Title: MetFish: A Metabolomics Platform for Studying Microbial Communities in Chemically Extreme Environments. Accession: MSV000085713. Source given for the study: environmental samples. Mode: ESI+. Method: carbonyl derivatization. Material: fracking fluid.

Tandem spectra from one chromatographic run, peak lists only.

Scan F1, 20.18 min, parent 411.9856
	<peak mz="132.081" i="50"/>
	<peak mz="156.081" i="48"/>
	<peak mz="160.076" i="108"/>
	<peak mz="171.104" i="1000"/>
	<peak mz="172.108" i="152"/>
	<peak mz="174.091" i="208"/>
	<peak mz="175.098" i="63"/>
	<peak mz="203.094" i="448"/>
	<peak mz="204.097" i="70"/>
	<peak mz="411.986" i="103"/>

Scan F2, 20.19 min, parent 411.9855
	<peak mz="132.081" i="53"/>
	<peak mz="156.081" i="50"/>
	<peak mz="160.076" i="114"/>
	<peak mz="171.104" i="1000"/>
	<peak mz="172.107" i="148"/>
	<peak mz="174.091" i="219"/>
	<peak mz="175.098" i="62"/>
	<peak mz="203.094" i="444"/>
	<peak mz="204.097" i="59"/>
	<peak mz="411.986" i="107"/>

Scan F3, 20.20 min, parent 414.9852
	<peak mz="132.081" i="53"/>
	<peak mz="156.081" i="48"/>
	<peak mz="160.076" i="111"/>
	<peak mz="171.104" i="1000"/>
	<peak mz="172.107" i="201"/>
	<peak mz="174.091" i="204"/>
	<peak mz="175.097" i="69"/>
	<peak mz="203.094" i="425"/>
	<peak mz="204.097" i="97"/>

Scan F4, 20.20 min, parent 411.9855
	<peak mz="132.081" i="46"/>
	<peak mz="156.081" i="51"/>
	<peak mz="160.076" i="119"/>
	<peak mz="171.104" i="1000"/>
	<peak mz="172.108" i="130"/>
	<peak mz="174.091" i="209"/>
	<peak mz="175.098" i="65"/>
	<peak mz="203.094" i="454"/>
	<peak mz="204.097" i="60"/>
	<peak mz="411.986" i="106"/>

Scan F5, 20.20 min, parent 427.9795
	<peak mz="170.096" i="1000"/>
	<peak mz="171.102" i="254"/>
	<peak mz="174.091" i="392"/>
	<peak mz="175.095" i="58"/>
	<peak mz="186.091" i="178"/>
	<peak mz="202.086" i="113"/>
	<peak mz="234.058" i="205"/>
	<peak mz="236.074" i="67"/>
	<peak mz="237.078" i="60"/>
	<peak mz="410.978" i="680"/>

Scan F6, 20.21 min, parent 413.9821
	<peak mz="132.081" i="55"/>
	<peak mz="156.081" i="47"/>
	<peak mz="160.076" i="102"/>
	<peak mz="171.104" i="1000"/>
	<peak mz="172.108" i="290"/>
	<peak mz="174.091" i="192"/>
	<peak mz="175.096" i="80"/>
	<peak mz="203.094" i="446"/>
	<peak mz="204.097" i="145"/>
	<peak mz="413.983" i="95"/>

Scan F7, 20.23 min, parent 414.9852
	<peak mz="132.081" i="58"/>
	<peak mz="156.081" i="56"/>
	<peak mz="160.076" i="115"/>
	<peak mz="171.104" i="1000"/>
	<peak mz="172.108" i="231"/>
	<peak mz="174.091" i="200"/>
	<peak mz="175.098" i="74"/>
	<peak mz="203.094" i="449"/>
	<peak mz="204.097" i="108"/>
	<peak mz="236.074" i="40"/>

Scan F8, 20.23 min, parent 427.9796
	<peak mz="170.096" i="1000"/>
	<peak mz="171.103" i="225"/>
	<peak mz="174.091" i="394"/>
	<peak mz="175.095" i="57"/>
	<peak mz="186.091" i="163"/>
	<peak mz="202.086" i="92"/>
	<peak mz="234.058" i="165"/>
	<peak mz="236.074" i="57"/>
	<peak mz="409.985" i="63"/>
	<peak mz="410.979" i="643"/>

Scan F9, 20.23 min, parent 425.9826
	<peak mz="170.096" i="764"/>
	<peak mz="171.104" i="292"/>
	<peak mz="174.091" i="285"/>
	<peak mz="176.107" i="96"/>
	<peak mz="186.091" i="139"/>
	<peak mz="234.058" i="190"/>
	<peak mz="236.074" i="383"/>
	<peak mz="408.174" i="296"/>
	<peak mz="408.981" i="1000"/>
	<peak mz="409.985" i="80"/>

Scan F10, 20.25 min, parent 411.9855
	<peak mz="132.081" i="54"/>
	<peak mz="156.081" i="48"/>
	<peak mz="160.076" i="108"/>
	<peak mz="171.104" i="1000"/>
	<peak mz="172.108" i="131"/>
	<peak mz="174.091" i="199"/>
	<peak mz="175.098" i="68"/>
	<peak mz="203.094" i="444"/>
	<peak mz="204.097" i="59"/>
	<peak mz="411.986" i="104"/>

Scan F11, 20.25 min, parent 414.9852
	<peak mz="132.081" i="56"/>
	<peak mz="156.081" i="49"/>
	<peak mz="160.076" i="115"/>
	<peak mz="171.104" i="1000"/>
	<peak mz="172.108" i="230"/>
	<peak mz="174.091" i="222"/>
	<peak mz="175.097" i="77"/>
	<peak mz="203.094" i="481"/>
	<peak mz="204.097" i="100"/>

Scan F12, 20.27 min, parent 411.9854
	<peak mz="132.081" i="52"/>
	<peak mz="156.081" i="47"/>
	<peak mz="160.076" i="114"/>
	<peak mz="171.104" i="1000"/>
	<peak mz="172.108" i="156"/>
	<peak mz="174.091" i="203"/>
	<peak mz="175.098" i="64"/>
	<peak mz="203.094" i="446"/>
	<peak mz="204.097" i="63"/>
	<peak mz="411.986" i="115"/>
